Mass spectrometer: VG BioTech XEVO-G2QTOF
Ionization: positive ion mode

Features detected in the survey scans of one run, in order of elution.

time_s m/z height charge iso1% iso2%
289 461.246 6.2e2 - - -
289 1127.516 9.7e2 1 40 -
289 805.324 6.9e2 - - -
290 726.305 1.6e3 1 30 -
290 187.059 1.4e3 - - -
290 807.415 1.2e3 1 76 -
290 1152.450 9.6e2 - - -
290 1248.550 7.5e2 - - -
290 825.426 1.5e3 - - -
290 1126.526 1.4e3 2 86 -
290 753.326 8.7e2 - - -
290 317.174 6.0e2 - - -
290 205.070 1.8e3 - - -
290 988.485 1.7e3 - - -
290 969.468 1.7e3 1 49 -
290 1348.586 1.4e3 1 62 34
290 281.155 1.1e3 - - -
290 367.123 1.1e3 1 29 -
290 613.307 7.2e2 - - -
290 219.172 7.0e2 - - -
290 109.028 5.7e2 - - -
290 570.251 1.0e3 - - -
290 545.240 1.4e3 1 44 -
290 125.095 1.0e3 - - -
290 1247.581 9.6e2 - - -
290 627.297 8.6e2 - - -
290 589.265 8.4e2 - - -
290 789.406 7.5e2 - - -
290 825.436 6.7e2 1 55 -
290 627.281 6.6e2 - - -
290 251.179 6.1e2 - - -
290 575.285 1.2e3 1 40 -
290 501.163 6.3e2 - - -
290 565.215 6.1e2 - - -
290 251.175 5.7e2 - - -
290 1348.565 8.9e2 - - -
290 281.152 7.2e2 - - -
291 1262.646 1.2e3 1 75 34
291 453.262 1.1e3 - - -
291 739.352 5.9e2 - - -
291 970.455 5.7e2 - - -
291 604.364 1.2e3 - - -
291 406.281 9.5e2 - - -
291 545.253 7.5e2 - - -
291 556.280 6.1e2 - - -
291 807.399 6.1e2 - - -
291 987.492 9.5e2 - - -
291 460.308 5.8e2 - - -
291 495.162 1.7e3 - - -
291 1066.520 1.4e3 - - -
291 299.237 6.2e2 - - -
291 192.146 1.3e3 - - -
291 1066.483 8.6e2 - - -
291 133.101 2.1e3 1 10 -
291 1084.501 1.0e3 - - -
291 807.416 7.4e2 - - -
291 1067.503 1.2e3 - - -
291 457.295 6.9e2 - - -
291 403.175 6.5e2 - - -
292 585.341 1.3e3 - - -
292 574.297 1.1e3 - - -
292 481.211 7.1e2 - - -
292 1248.671 1.0e3 - - -
292 1066.502 1.9e3 - - -
292 137.096 8.9e2 - - -
292 915.419 8.3e2 1 63 -
292 575.292 6.3e2 - - -
292 309.220 1.5e3 - - -
292 574.276 1.3e3 - - -
292 585.347 8.1e2 - - -
292 1048.492 6.5e2 1 43 107
292 588.260 1.5e3 - - -
292 462.231 8.8e2 - - -
292 213.175 8.0e2 - - -
292 916.430 5.8e2 - - -
292 574.284 1.5e3 - - -
292 209.155 1.4e3 - - -
292 481.202 8.9e2 - - -
292 955.391 8.6e2 1 76 -
292 641.248 7.0e2 - - -
292 553.228 5.9e2 - - -
292 441.212 1.9e3 1 35 -
292 121.101 6.9e2 - - -
293 552.217 8.1e2 - - -
293 939.412 6.7e2 1 44 -
293 970.350 6.4e2 - - -
293 588.263 2.0e3 1 38 -
293 231.050 8.0e2 - - -
293 120.086 6.0e2 - - -
293 424.203 5.8e2 - - -
293 552.226 1.1e3 - - -
293 440.207 7.1e2 - - -
293 424.209 6.0e2 - - -
293 919.433 7.9e2 1 38 -
293 589.273 7.6e2 - - -
294 484.274 6.0e2 - - -
294 176.151 1.2e3 - - -
294 213.149 7.6e2 - - -
294 665.289 7.4e2 - - -
294 622.270 1.5e3 - - -
294 545.248 7.7e2 - - -
294 207.139 7.4e2 - - -
294 810.348 6.9e2 - - -
294 423.199 1.6e3 - - -
294 567.222 1.3e3 - - -
294 173.153 7.7e2 - - -
294 235.169 7.5e2 - - -
294 205.074 5.9e2 - - -
294 610.281 1.1e3 - - -
294 918.456 8.9e2 - - -
294 665.301 8.7e2 1 37 -
294 283.169 7.5e2 - - -
294 311.232 6.9e2 - - -
295 588.266 1.4e3 - - -
295 607.269 1.1e3 - - -
295 467.245 1.0e3 - - -
295 585.237 1.4e3 - - -
295 425.163 9.0e2 - - -
295 487.266 1.6e3 1 32 -
295 565.211 1.4e3 - - -
295 505.275 7.2e2 - - -
295 469.258 1.6e3 - - -
295 439.192 1.3e3 - - -
295 726.305 1.2e3 - - -
295 451.247 8.7e2 - - -
295 549.208 1.4e3 - - -
295 522.214 1.2e3 1 47 -
295 564.250 9.9e2 - - -
295 421.240 8.2e2 - - -
295 547.200 1.9e3 - - -
295 301.179 1.4e3 1 28 -
295 594.294 1.3e3 - - -
295 187.096 7.1e2 - - -
295 387.265 6.8e2 - - -
295 439.200 1.1e3 1 42 -
295 408.298 7.3e2 1 29 -
295 303.232 6.8e2 - - -
295 176.152 5.8e2 - - -
296 549.214 1.4e3 - - -
296 311.237 1.2e3 - - -
296 604.355 8.2e2 - - -
296 990.506 8.2e2 - - -
296 1246.646 7.2e2 - - -
296 621.364 1.3e3 - - -
296 641.248 1.1e3 - - -
296 605.368 1.0e3 - - -
296 301.215 6.5e2 - - -
296 291.211 8.7e2 - - -
296 485.238 6.7e2 - - -
296 827.442 1.5e3 1 38 -
296 460.313 1.2e3 1 32 -
296 269.189 1.0e3 - - -
296 622.358 7.5e2 - - -
296 157.158 9.4e2 - - -
296 785.431 8.5e2 - - -
296 281.226 8.2e2 - - -
296 625.290 6.1e2 - - -
296 503.258 5.7e2 - - -
296 329.246 1.7e3 1 26 -
296 426.307 1.1e3 - - -
296 545.244 8.7e2 - - -
296 647.376 7.0e2 - - -
296 505.202 6.0e2 - - -
296 989.494 2.0e3 - - -
296 610.295 1.1e3 - - -
296 271.206 9.4e2 - - -
296 291.208 9.0e2 - - -
296 310.221 8.1e2 - - -
296 787.302 7.3e2 - - -
296 1013.491 6.8e2 - - -
296 299.201 6.6e2 - - -
296 327.289 6.4e2 - - -
296 253.190 6.2e2 - - -
296 311.233 1.0e3 - - -
296 818.315 8.9e2 - - -
296 267.172 6.7e2 - - -
297 467.238 1.4e3 - - -
297 285.221 1.2e3 - - -
297 637.314 6.4e2 - - -
297 622.271 6.3e2 - - -
297 1193.560 1.5e3 - - -
297 449.227 6.2e2 - - -
297 659.259 8.0e2 1 43 -
297 504.285 8.0e2 - - -
297 641.260 7.8e2 1 53 -
297 594.312 7.2e2 - - -
297 339.107 1.2e3 - - -
297 1194.584 7.3e2 - - -
297 1031.511 7.1e2 - - -
297 621.374 6.8e2 - - -
297 317.209 5.8e2 - - -
297 817.296 8.8e2 - - -
297 576.293 7.1e2 - - -
297 1194.563 1.2e3 - - -
297 173.133 6.7e2 - - -
297 311.243 6.2e2 - - -
297 467.251 5.9e2 - - -
297 433.237 5.7e2 - - -
297 365.142 1.8e3 1 21 16
297 485.246 1.0e3 - - -
